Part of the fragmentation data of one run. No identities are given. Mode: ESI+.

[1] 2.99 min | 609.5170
m/e:
59.0631, 167.0683, 184.0724, 279.2415, 308.2652, 415.2164, 433.3629, 471.3678, 538.4439, 549.3325, 549.3904, 574.4454, 574.4857, 574.5350, 591.4576, 592.4600, 592.4893, 609.5160
abundance:
18, 4, 3, 8, 3, 6, 6, 3, 4, 3, 5, 3, 22, 4, 5, 5, 27, 100

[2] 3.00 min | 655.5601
m/e:
59.0621, 337.0301, 338.0291, 393.0847, 444.3469, 525.1790, 526.1809, 581.2378, 582.2495, 619.4340, 638.3087, 655.5579
abundance:
7, 1, 2, 1, 2, 3, 10, 8, 36, 3, 100, 51

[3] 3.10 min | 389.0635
m/e:
116.9680, 134.9783, 152.9929, 195.0368, 329.0067, 345.0144, 371.0557, 389.0688
abundance:
28, 4, 2, 100, 2, 1, 20, 7

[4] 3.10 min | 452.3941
m/e:
59.0639, 89.0593, 133.0878, 177.1113, 239.1475, 391.9803, 417.3751, 435.3660, 452.3921
abundance:
5, 8, 15, 9, 72, 11, 20, 40, 100

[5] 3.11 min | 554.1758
m/e:
191.0020, 207.0308, 223.0630, 266.9991, 281.0500, 297.0820, 299.0511, 339.0464, 341.0245, 355.0686, 371.1043, 429.0830, 445.1103, 445.1321, 519.1157, 537.1251, 537.1655, 554.1785
abundance:
3, 7, 28, 23, 23, 13, 12, 3, 6, 86, 100, 3, 3, 5, 3, 7, 7, 18

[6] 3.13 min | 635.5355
m/e:
59.0624, 237.0834, 254.2161, 337.2038, 353.2061, 355.2152, 373.2131, 373.2297, 373.2472, 571.4249, 571.4655, 571.4823, 575.3892, 618.5093, 635.5333
abundance:
19, 1, 1, 2, 2, 19, 2, 2, 1, 2, 1, 2, 2, 2, 100

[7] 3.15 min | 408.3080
m/e:
81.0194, 94.0258, 149.0250, 150.0910, 178.1212, 192.1377, 195.1235, 206.1503, 220.1683, 221.1748, 222.1836, 248.1601, 250.1780, 266.1737, 362.3004, 391.3383, 406.2950, 408.3083
abundance:
13, 5, 4, 7, 8, 8, 9, 6, 5, 62, 7, 7, 100, 36, 21, 10, 20, 75

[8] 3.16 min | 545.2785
m/e:
91.0583, 144.9465, 152.9811, 152.9911, 165.0286, 183.0417, 229.0036, 240.0856, 272.0534, 321.2383, 379.1110, 419.3842, 433.8129, 435.1707, 545.2782
abundance:
1, 3, 2, 2, 8, 17, 33, 6, 3, 1, 16, 1, 1, 100, 36

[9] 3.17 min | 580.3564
m/e:
59.0609, 109.1061, 116.9676, 134.9779, 139.1139, 195.0361, 509.4419, 545.4523, 562.4977, 562.5231, 563.4755, 580.3594
abundance:
2, 1, 6, 2, 2, 100, 1, 2, 19, 2, 10, 18

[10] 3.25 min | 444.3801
m/e:
59.0632, 100.1140, 250.1720, 300.2608, 309.2086, 310.2134, 315.1762, 323.2205, 324.2292, 325.2464, 327.2215, 328.2215, 341.2428, 342.2404, 346.2280, 384.2490, 402.2598, 444.3772
abundance:
26, 10, 4, 3, 8, 40, 4, 29, 100, 4, 4, 10, 4, 24, 3, 33, 2, 47

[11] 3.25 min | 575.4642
m/e:
195.0322, 232.9815, 279.2309, 323.2235, 381.2895, 389.3379, 403.3467, 461.3589, 475.3783, 515.2579, 517.2450, 517.2688, 521.4241, 521.4564, 539.4406, 539.4612, 557.4589, 575.4640
abundance:
2, 2, 3, 2, 2, 3, 3, 4, 2, 2, 3, 6, 2, 1, 8, 1, 29, 100

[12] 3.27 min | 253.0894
m/e:
59.0634, 88.9362, 114.9527, 116.9682, 134.9791, 152.9956, 195.0373, 253.0931
abundance:
39, 3, 5, 67, 4, 2, 100, 10

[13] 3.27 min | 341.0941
m/e:
65.0406, 91.0495, 152.0612, 165.0741, 166.0789, 182.0747, 215.0276, 228.0897, 229.0399, 247.0531, 323.2251, 341.0984
abundance:
2, 6, 2, 2, 5, 1, 11, 12, 7, 2, 60, 100

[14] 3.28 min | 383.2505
m/e:
56.9692, 98.9736, 322.2009, 323.2252, 324.2250, 324.2379, 341.2356, 365.2803, 383.2475
abundance:
1, 2, 5, 100, 2, 1, 19, 2, 20

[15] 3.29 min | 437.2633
m/e:
59.0625, 256.9662, 419.3738, 437.2618
abundance:
64, 11, 5, 100

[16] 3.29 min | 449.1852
m/e:
83.0512, 117.0107, 135.0317, 147.0195, 149.0385, 159.0155, 165.0285, 195.0378, 213.0052, 243.0185, 315.2368, 356.0668, 367.2844, 371.2046, 387.1516, 389.2510, 417.1545, 449.1843
abundance:
2, 14, 3, 9, 3, 3, 4, 4, 3, 36, 3, 5, 39, 3, 3, 6, 10, 100

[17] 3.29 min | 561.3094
m/e:
217.0182, 235.0274, 367.2804, 501.2726, 561.3095
abundance:
100, 2, 12, 3, 29

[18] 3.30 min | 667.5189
m/e:
309.2091, 323.2260, 324.2249, 327.2220, 341.2337, 341.2703, 383.2467, 401.2546, 607.4970, 607.5506, 625.5048, 650.2986, 650.4678, 667.5151
abundance:
18, 49, 2, 7, 10, 1, 7, 2, 34, 1, 3, 1, 3, 100

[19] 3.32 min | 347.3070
m/e:
153.1405, 195.0351, 237.0873, 253.2482, 287.2144, 327.2806, 329.2943, 329.3162
abundance:
22, 8, 46, 10, 41, 22, 100, 5

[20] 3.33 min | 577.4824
m/e:
232.9883, 273.2257, 293.0026, 405.3708, 419.3843, 435.3345, 443.3718, 449.3748, 463.3742, 517.2536, 518.2609, 523.4519, 523.4774, 535.2654, 541.4725, 559.4695, 560.3145, 577.4794
abundance:
18, 4, 8, 14, 12, 4, 5, 8, 4, 100, 4, 4, 4, 5, 6, 67, 5, 78

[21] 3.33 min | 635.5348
m/e:
59.0625, 217.0223, 329.2400, 337.2051, 351.3281, 355.2209, 383.3142, 441.2910, 441.3402, 517.2606, 517.2783, 535.2825, 600.4894, 618.3852, 635.5308
abundance:
18, 1, 20, 2, 1, 6, 2, 1, 4, 4, 2, 1, 2, 3, 100

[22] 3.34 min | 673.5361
m/e:
195.0397, 253.0944, 315.2240, 328.3196, 329.2107, 329.2430, 367.2798, 389.2610, 548.0070, 548.0433, 578.0959, 613.4933, 613.5288, 631.5107, 637.4199, 638.1435, 655.5069, 673.5276
abundance:
1, 1, 3, 3, 2, 100, 12, 6, 3, 2, 2, 6, 2, 3, 2, 2, 2, 63

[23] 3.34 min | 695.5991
m/e:
59.0607, 195.0361, 217.0160, 323.2387, 329.2463, 350.3045, 351.3045, 367.2889, 368.2885, 369.1874, 389.2710, 411.0446, 580.5350, 605.4799, 635.3887, 635.4619, 635.5168, 695.6013
abundance:
5, 2, 20, 2, 7, 30, 100, 2, 4, 2, 4, 23, 33, 4, 2, 4, 2, 17

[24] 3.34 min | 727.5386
m/e:
195.0365, 309.2091, 323.2229, 327.2268, 341.2383, 383.2510, 401.2527, 441.9830, 443.2001, 443.2656, 461.2919, 607.4957, 653.4777, 667.5157, 667.5756, 668.5251, 685.5209, 727.5370
abundance:
2, 15, 17, 4, 3, 11, 2, 2, 2, 23, 1, 16, 3, 100, 3, 4, 5, 9

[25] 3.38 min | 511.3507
m/e:
59.0616, 104.1038, 184.0738, 195.0351, 214.9533, 217.0180, 390.9687, 451.2759, 455.1412, 469.0327, 511.3515
abundance:
32, 1, 11, 12, 7, 26, 47, 5, 8, 3, 100

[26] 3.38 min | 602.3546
m/e:
81.0183, 166.0241, 206.1529, 217.0166, 219.1730, 220.1736, 221.1766, 222.1909, 236.1702, 248.1655, 249.1658, 250.1785, 266.1717, 334.3138, 362.3078, 408.3097, 542.2602, 602.3511
abundance:
2, 2, 2, 24, 3, 2, 17, 2, 2, 2, 2, 16, 6, 1, 9, 28, 2, 100

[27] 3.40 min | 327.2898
m/e:
59.0593, 71.0925, 77.0429, 98.9889, 133.0953, 151.0532, 152.0618, 153.0672, 168.0559, 215.0208, 215.0336, 228.0867, 229.1067, 233.0327, 251.0493, 271.2522, 309.3069, 327.2898
abundance:
4, 2, 2, 2, 1, 5, 14, 16, 2, 17, 8, 5, 5, 13, 12, 1, 6, 100

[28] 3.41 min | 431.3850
m/e:
59.0637, 116.9659, 133.1041, 134.9780, 135.1138, 161.0308, 184.1173, 195.0344, 198.1929, 209.1567, 228.1923, 228.2039, 237.0802, 244.1862, 244.2040, 244.2514, 343.0107, 431.3844
abundance:
7, 25, 9, 5, 4, 6, 6, 84, 6, 5, 5, 4, 89, 5, 5, 9, 6, 100

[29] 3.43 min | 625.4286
m/e:
133.1067, 195.0342, 237.0785, 240.2119, 323.2273, 371.0515, 431.1161, 431.2860, 432.4005, 487.3693, 545.3967, 565.0837, 565.3320, 565.3521, 590.5229, 607.4247, 607.4757, 625.4351
abundance:
1, 16, 35, 4, 7, 7, 9, 5, 22, 6, 15, 3, 3, 10, 19, 6, 40, 100

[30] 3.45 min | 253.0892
m/e:
59.0629, 88.9373, 114.9525, 116.9682, 134.9787, 152.9901, 195.0363, 253.0896
abundance:
40, 2, 2, 64, 6, 2, 100, 11

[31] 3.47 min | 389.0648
m/e:
116.9679, 134.9788, 152.9888, 195.0361, 329.0073, 329.2430, 371.0542, 389.0639
abundance:
28, 4, 2, 100, 2, 1, 20, 7

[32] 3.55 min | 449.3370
m/e:
59.0621, 116.9647, 195.0378, 223.1908, 367.2909, 370.2295, 449.3391
abundance:
100, 3, 2, 1, 3, 3, 80

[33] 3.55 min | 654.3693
m/e:
165.0309, 353.1884, 525.1770, 525.2108, 581.2642, 637.3379, 654.3599
abundance:
2, 6, 1, 2, 14, 100, 14

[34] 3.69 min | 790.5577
m/e:
184.0730, 772.5450, 790.5522
abundance:
16, 18, 100

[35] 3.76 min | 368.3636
m/e:
59.0623, 60.0630, 107.0886, 113.0566, 149.0206, 195.0319, 221.0777, 278.0089, 310.0506, 333.2038, 333.2668, 351.1982, 351.2207, 351.2472, 368.3602
abundance:
100, 1, 1, 3, 9, 4, 1, 6, 2, 2, 3, 4, 1, 1, 42

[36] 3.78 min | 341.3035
m/e:
57.0723, 81.0681, 91.0557, 152.0612, 153.0630, 159.0333, 165.0679, 165.0802, 171.0481, 182.0703, 183.0860, 195.0316, 215.0282, 228.0892, 229.0431, 259.0605, 265.0647, 341.3072
abundance:
2, 2, 3, 4, 3, 2, 4, 1, 3, 4, 2, 2, 1, 3, 8, 3, 4, 100

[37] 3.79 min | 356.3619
m/e:
59.0619, 133.1014, 157.9655, 161.0933, 162.1049, 177.1021, 249.1863, 253.1386, 339.2851, 356.3575
abundance:
100, 1, 3, 16, 2, 4, 10, 3, 5, 40

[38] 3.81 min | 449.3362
m/e:
59.0627, 116.9670, 195.0375, 381.2961, 388.9876, 417.3268, 449.3384
abundance:
95, 5, 3, 6, 2, 12, 100

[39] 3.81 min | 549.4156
m/e:
128.9513, 195.0370, 237.0837, 252.2054, 279.2203, 317.0964, 335.1187, 486.3359, 489.2269, 489.2581, 489.2675, 514.4357, 531.3265, 531.4373, 532.3988, 532.4436, 540.9019, 549.4145
abundance:
11, 17, 9, 11, 7, 15, 13, 13, 9, 9, 16, 19, 10, 11, 18, 78, 50, 100

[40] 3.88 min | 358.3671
m/e:
91.0554, 152.0623, 165.0658, 167.0854, 215.0227, 228.0979, 229.0423, 256.9635, 265.0625, 274.9804, 298.3123, 313.1411, 340.3525, 341.0931, 341.2209, 341.2990, 341.3455, 358.3674
abundance:
1, 3, 1, 2, 2, 1, 3, 7, 1, 2, 1, 1, 5, 80, 2, 1, 1, 100

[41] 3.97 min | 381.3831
m/e:
154.9306, 172.9399, 239.0113, 260.9558, 262.9817, 336.3216, 381.3863
abundance:
6, 12, 11, 28, 15, 17, 100

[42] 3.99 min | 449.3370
m/e:
59.0626, 114.0914, 195.0341, 213.0063, 243.0253, 254.9871, 375.1961, 417.3294, 431.1608, 449.3361
abundance:
85, 2, 2, 2, 5, 3, 2, 4, 1, 100

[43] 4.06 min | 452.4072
m/e:
69.0737, 89.0625, 121.1034, 133.0836, 135.1149, 151.0979, 174.1487, 177.1137, 209.1567, 239.1484, 263.2309, 305.2551, 347.3022, 399.3683, 399.3799, 417.3742, 435.3421, 435.3803
abundance:
3, 5, 2, 5, 2, 2, 2, 4, 2, 23, 2, 2, 3, 3, 2, 100, 2, 57

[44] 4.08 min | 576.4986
m/e:
81.0711, 95.0860, 109.1012, 123.1168, 137.1318, 151.1501, 173.1316, 209.1525, 223.1726, 261.2234, 279.2314, 375.3274, 429.3551, 447.3442, 523.4471, 541.4628, 559.4698, 576.4963
abundance:
2, 3, 2, 3, 3, 2, 2, 3, 2, 3, 79, 3, 2, 5, 5, 12, 100, 74

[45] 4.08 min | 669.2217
m/e:
59.0631, 195.0354, 219.1732, 669.2267
abundance:
47, 4, 25, 100

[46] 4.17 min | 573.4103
m/e:
59.0639, 116.9676, 182.1864, 195.0339, 301.2094, 335.1893, 502.4590, 556.4426, 573.4100
abundance:
16, 1, 1, 15, 4, 4, 9, 5, 100

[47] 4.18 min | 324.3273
m/e:
55.0561, 57.0712, 109.1045, 111.1179, 195.1759, 279.0918, 307.2918, 324.3234
abundance:
6, 7, 3, 12, 12, 58, 25, 100

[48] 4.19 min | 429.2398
m/e:
59.0635, 98.9745, 165.0910, 173.1375, 175.1126, 193.0174, 195.0409, 268.2570, 301.1721, 324.9914, 371.0552, 383.3315, 412.3110, 429.2380
abundance:
8, 1, 7, 3, 3, 2, 4, 1, 5, 5, 12, 22, 1, 100

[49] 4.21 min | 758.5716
m/e:
59.0629, 86.1000, 184.0721, 281.0661, 429.0985, 673.4993, 756.1467, 758.5654
abundance:
1, 1, 23, 1, 1, 1, 1, 100

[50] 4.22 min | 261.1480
m/e:
98.9766, 99.9798, 101.9481, 140.0014, 141.0065, 158.9954, 159.0093, 159.0359, 159.9914, 160.0033, 160.0384, 177.9228, 178.0122, 180.9789, 200.9702, 201.0368, 201.0589, 219.1119
abundance:
100, 23, 6, 11, 6, 16, 5, 11, 4, 12, 10, 4, 11, 6, 4, 18, 12, 6

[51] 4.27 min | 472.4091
m/e:
59.0635, 185.1519, 219.1730, 351.2619, 352.2599, 370.2838, 391.3997, 409.3902, 409.4160, 413.2610, 413.2822, 414.2684, 437.3994, 437.4319
abundance:
100, 8, 53, 4, 19, 8, 27, 27, 31, 70, 35, 4, 51, 4

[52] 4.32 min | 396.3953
m/e:
57.0742, 59.0632, 71.0858, 73.0657, 83.0529, 101.0593, 113.1349, 121.0301, 149.0228, 232.9863, 249.0739, 261.1479, 379.2123, 379.2708, 379.2949, 379.3170, 379.3768, 396.3944
abundance:
4, 33, 10, 2, 2, 9, 5, 2, 100, 2, 14, 14, 37, 3, 8, 6, 3, 35

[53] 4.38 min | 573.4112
m/e:
59.0622, 195.0379, 425.3433, 573.4134
abundance:
15, 10, 1, 100

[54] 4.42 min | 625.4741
m/e:
59.0611, 116.9695, 195.0378, 237.0815, 371.0460, 431.1089, 431.3635, 431.3923, 431.4194, 487.3552, 516.4618, 530.2172, 589.4786, 590.4842, 590.5328, 608.3782, 608.5278, 625.4657
abundance:
10, 3, 14, 30, 2, 17, 6, 11, 2, 3, 2, 1, 4, 9, 8, 2, 2, 100

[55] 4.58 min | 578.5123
m/e:
279.2312, 280.2347, 293.2461, 307.2610, 360.3246, 391.3581, 405.3628, 419.3865, 431.3962, 435.3376, 449.3598, 463.3723, 509.2207, 518.3076, 525.4655, 543.4746, 561.4849, 578.5101
abundance:
5, 2, 2, 2, 2, 2, 2, 2, 2, 2, 5, 2, 2, 4, 7, 19, 100, 36

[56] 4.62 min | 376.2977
m/e:
100.1153, 256.9683, 267.2666, 341.3006, 359.3163, 374.2726, 376.2963
abundance:
1, 15, 8, 18, 16, 6, 100

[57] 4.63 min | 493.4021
m/e:
59.0626, 195.0401, 217.0202, 363.1766, 364.1663, 440.3006, 476.2983, 476.3194, 493.4001
abundance:
38, 23, 4, 15, 36, 11, 32, 18, 100

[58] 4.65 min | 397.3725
m/e:
59.0630, 60.0658, 69.0730, 83.0899, 135.1157, 149.0268, 150.0264, 303.3085, 321.3163, 338.3420, 339.3420
abundance:
100, 14, 1, 2, 1, 2, 1, 3, 7, 49, 3

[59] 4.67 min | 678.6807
m/e:
184.0703, 265.2545, 291.2378, 304.3082, 305.3058, 321.3188, 322.3175, 322.3314, 323.3245, 324.3168, 338.3387, 339.3434, 340.3472, 341.0912, 341.1683, 341.3519, 598.4811, 678.6798
abundance:
3, 3, 3, 6, 2, 4, 7, 4, 16, 2, 41, 84, 100, 44, 7, 39, 3, 61

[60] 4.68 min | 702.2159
m/e:
207.0276, 221.0816, 223.0630, 266.9982, 281.0487, 297.0805, 341.0107, 341.0252, 355.0672, 359.0244, 364.3477, 371.0995, 429.0916, 445.1160, 463.1253, 667.1641, 667.1907, 702.2065
abundance:
6, 3, 17, 3, 19, 5, 16, 11, 63, 4, 3, 71, 57, 45, 3, 8, 4, 100

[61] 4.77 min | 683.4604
m/e:
59.0622, 195.0363, 336.1839, 454.1237, 455.1263, 494.3927, 500.4385, 510.1878, 511.1846, 567.2541, 621.2928, 622.3143, 623.3124, 623.4309, 623.4468, 624.3201, 624.4338, 683.4609
abundance:
8, 2, 2, 2, 2, 2, 3, 5, 4, 3, 2, 12, 32, 2, 2, 2, 2, 100

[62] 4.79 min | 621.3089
m/e:
213.1641, 215.1429, 223.0523, 241.0623, 241.1954, 243.1739, 271.2056, 279.1147, 297.1243, 335.1771, 377.0920, 397.0600, 433.1534, 453.1220, 509.1839, 565.2462, 619.3177, 621.3074
abundance:
1, 4, 13, 2, 2, 2, 10, 14, 2, 14, 1, 5, 5, 21, 60, 40, 2, 100

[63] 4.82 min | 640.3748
m/e:
223.0517, 224.0554, 272.2092, 279.1150, 280.1171, 281.1206, 335.1754, 336.1802, 337.1828, 454.1259, 455.1273, 509.1821, 510.1878, 511.1902, 566.2494, 567.2520, 622.3124, 623.3134
abundance:
3, 2, 2, 3, 3, 2, 3, 4, 4, 5, 6, 3, 15, 27, 7, 27, 6, 100

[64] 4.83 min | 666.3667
m/e:
223.0521, 271.2026, 279.1132, 335.1778, 433.1559, 453.1226, 509.1818, 565.2476, 621.3092, 666.3658
abundance:
2, 1, 2, 3, 3, 3, 11, 9, 100, 100

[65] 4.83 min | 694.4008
m/e:
74.0973, 184.0714, 223.0482, 244.9934, 271.2023, 407.2528, 453.1206, 509.1815, 509.2026, 565.2503, 577.6516, 579.5337, 621.3115
abundance:
5, 2, 1, 1, 2, 1, 2, 8, 1, 3, 1, 100, 71

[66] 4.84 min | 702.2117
m/e:
223.0644, 267.0005, 281.0494, 297.0801, 299.0555, 315.0982, 341.0173, 355.0692, 359.0251, 371.1018, 415.0346, 429.0904, 445.1174, 641.2347, 643.2906, 644.2947, 667.1667, 702.2172
abundance:
13, 10, 12, 9, 4, 5, 21, 61, 3, 53, 3, 43, 25, 4, 100, 90, 6, 94

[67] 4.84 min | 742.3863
m/e:
104.0728, 122.0816, 184.0698, 366.1729, 621.2822, 621.3069, 643.2842, 644.2978, 660.2595, 660.2907, 742.3848
abundance:
3, 54, 6, 3, 3, 3, 1, 5, 18, 3, 100

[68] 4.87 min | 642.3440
m/e:
225.0573, 279.1131, 280.1165, 281.1245, 337.1852, 338.1881, 455.1268, 456.1289, 457.1362, 511.1949, 512.1967, 513.1970, 568.2537, 569.2606, 607.5693, 624.3174, 625.3220, 642.3503
abundance:
1, 1, 1, 2, 1, 1, 2, 3, 2, 2, 10, 12, 6, 11, 3, 5, 100, 14

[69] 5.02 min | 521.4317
m/e:
59.0628, 184.0735, 195.0369, 417.1555, 504.3047, 519.7604, 521.4304
abundance:
26, 3, 7, 6, 1, 1, 100

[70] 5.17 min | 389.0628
m/e:
116.9680, 134.9778, 152.9880, 195.0358, 328.9968, 371.0543, 389.0624
abundance:
28, 4, 2, 100, 2, 20, 8

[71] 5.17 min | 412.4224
m/e:
59.0634, 83.0857, 100.1106, 148.8856, 217.0219, 218.0195, 232.9823, 284.2933, 292.0160, 293.0048, 311.0098, 352.0410, 352.0616, 367.3806, 377.3816, 395.3836, 395.3977, 412.4250
abundance:
100, 4, 9, 21, 47, 37, 45, 10, 30, 41, 11, 48, 5, 46, 6, 6, 9, 81

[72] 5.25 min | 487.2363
m/e:
147.0234, 147.1169, 159.0215, 165.0311, 189.1680, 210.9873, 229.0000, 232.9868, 305.0336, 324.9057, 339.0309, 343.0870, 361.0943, 417.1566, 427.0128, 445.0108, 445.0326, 487.2293
abundance:
12, 2, 1, 5, 1, 3, 2, 6, 3, 4, 2, 2, 10, 100, 31, 11, 3, 36

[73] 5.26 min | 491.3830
m/e:
59.0621, 100.1121, 149.0939, 195.0377, 195.1219, 394.3176, 430.9870, 431.3227, 491.3828
abundance:
56, 2, 1, 6, 2, 4, 3, 16, 100

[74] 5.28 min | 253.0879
m/e:
59.0633, 88.9361, 114.9523, 116.9684, 134.9791, 152.9886, 195.0370
abundance:
39, 1, 2, 56, 6, 3, 100

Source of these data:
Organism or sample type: Homo sapiens
Clinical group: bipolar disorder (type I)
Method: positive mode QTOF
Material: fasted plasma
Data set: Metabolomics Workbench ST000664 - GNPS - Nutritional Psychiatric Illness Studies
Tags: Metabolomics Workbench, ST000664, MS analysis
